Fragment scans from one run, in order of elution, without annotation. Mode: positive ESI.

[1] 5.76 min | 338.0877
Peak                    Mass                    Relative intensity %
-----------------------------------------------------------------------
1                       167.9938                100
2                       320.0770                25
3                       166.9863                19
4                       338.0899                18
5                       321.0809                7
6                       107.0866                7
7                       151.0715                6
8                       81.0720                 6
9                       181.0819                6
10                      169.9899                5
11                      209.0764                5
12                      168.9933                5
13                      79.0554                 4
14                      95.0861                 3

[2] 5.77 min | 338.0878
Peak                    Mass                    Relative intensity %
-----------------------------------------------------------------------
1                       167.9949                100
2                       338.0886                27
3                       320.0747                26
4                       166.9851                17
5                       168.9951                15
6                       169.9903                6
7                       321.0786                6
8                       123.0796                5
9                       107.0866                3
10                      209.0798                3
11                      139.0060                2
12                      195.0976                2
13                      157.0863                2

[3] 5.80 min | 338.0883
Peak                    Mass                    Relative intensity %
-----------------------------------------------------------------------
1                       167.9933                100
2                       320.0777                29
3                       338.0885                23
4                       166.9859                12
5                       168.9953                8
6                       169.9891                7
7                       321.0788                6
8                       292.0808                2
9                       322.0731                2

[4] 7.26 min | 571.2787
Peak                    Mass                    Relative intensity %
-----------------------------------------------------------------------
1                       184.0733                100
2                       104.1068                16
3                       486.1937                16
4                       123.0415                11
5                       137.0576                10
6                       209.0778                8
7                       487.1966                7
8                       185.0755                7
9                       166.0871                6
10                      310.1457                6
11                      181.0861                6
12                      267.1244                5
13                      373.1042                5
14                      112.0769                5

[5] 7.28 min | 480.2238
Peak                    Mass                    Relative intensity %
-----------------------------------------------------------------------
1                       167.9939                100
2                       104.1067                32
3                       184.0727                22
4                       168.9956                12
5                       169.9879                8
6                       155.1075                6
7                       123.0409                6
8                       181.0253                6
9                       237.1086                5
10                      125.0006                5
11                      121.0614                4
12                      277.2192                4
13                      109.1004                4
14                      123.0813                4

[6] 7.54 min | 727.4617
Peak                    Mass                    Relative intensity %
-----------------------------------------------------------------------
1                       727.4620                100
2                       123.0436                4
3                       137.0566                2
4                       195.0995                2
5                       197.0793                2
6                       209.0786                2
7                       95.0845                 2
8                       181.0836                2
9                       211.0950                2
10                      357.1598                2
11                      184.0750                2
12                      311.1479                2
13                      385.1769                1
14                      397.1888                1

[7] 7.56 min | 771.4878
Peak                    Mass                    Relative intensity %
-----------------------------------------------------------------------
1                       771.4888                100
2                       123.0410                7
3                       137.0559                4
4                       397.1847                3
5                       123.0790                3
6                       409.1890                3
7                       769.3969                3
8                       325.1606                3
9                       197.0760                3
10                      209.0775                2
11                      255.1197                2
12                      267.1207                2
13                      311.1469                2
14                      339.1462                2

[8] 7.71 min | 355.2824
Peak                    Mass                    Relative intensity %
-----------------------------------------------------------------------
1                       355.2810                100
2                       209.0773                11
3                       95.0865                 10
4                       123.0815                8
5                       121.1022                8
6                       193.0828                7
7                       123.0423                7
8                       159.1187                6
9                       123.1157                6
10                      177.0906                6
11                      137.0938                5
12                      223.0929                5
13                      135.1172                4
14                      97.1019                 4

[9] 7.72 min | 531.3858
Peak                    Mass                    Relative intensity %
-----------------------------------------------------------------------
1                       531.3876                100
2                       123.0420                5
3                       271.1165                4
4                       123.0805                3
5                       209.0782                3
6                       197.0791                2
7                       137.0576                2
8                       368.3140                2
9                       177.0874                2
10                      181.0850                2
11                      325.1622                2
12                      529.2567                2
13                      165.0905                2
14                      219.1372                2

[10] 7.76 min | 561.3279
Peak                    Mass                    Relative intensity %
-----------------------------------------------------------------------
1                       313.2742                100
2                       314.2791                22
3                       139.0030                15
4                       185.0455                14
5                       543.3218                13
6                       287.0772                12
7                       123.0419                11
8                       143.0321                9
9                       129.0195                8
10                      213.0401                7
11                      95.0846                 6
12                      239.2359                6
13                      123.0803                6
14                      203.0570                6

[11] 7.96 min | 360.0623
Peak                    Mass                    Relative intensity %
-----------------------------------------------------------------------
1                       360.0635                100
2                       224.0405                63
3                       257.0209                46
4                       225.0458                20
5                       139.0742                6
6                       258.0242                6
7                       292.2980                4
8                       124.0205                4
9                       126.0667                4
10                      259.0151                3
11                      226.0356                2
12                      138.0656                2
13                      326.0763                2
14                      227.0403                2

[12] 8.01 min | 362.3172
Peak                    Mass                    Relative intensity %
-----------------------------------------------------------------------
1                       362.3171                100
2                       166.9856                49
3                       198.9579                19
4                       197.9502                16
5                       139.0738                15
6                       360.0636                12
7                       126.0664                12
8                       224.0392                12
9                       257.0201                7
10                      292.2995                5
11                      152.0834                5
12                      167.9875                5
13                      139.9746                4
14                      225.0430                4

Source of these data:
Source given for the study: food metagenome
Acquired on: maXis
Preparation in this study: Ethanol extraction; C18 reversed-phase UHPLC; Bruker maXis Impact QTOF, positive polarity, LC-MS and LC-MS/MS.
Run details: food: Baked arepas filled with canned jam (diablito) and mayonesse; method: C18 RP-UHPLC, maXis Impact, positive mode; extract: ethanol; setting: Amazon food; material: food
Data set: UrbanizationGradient Foods
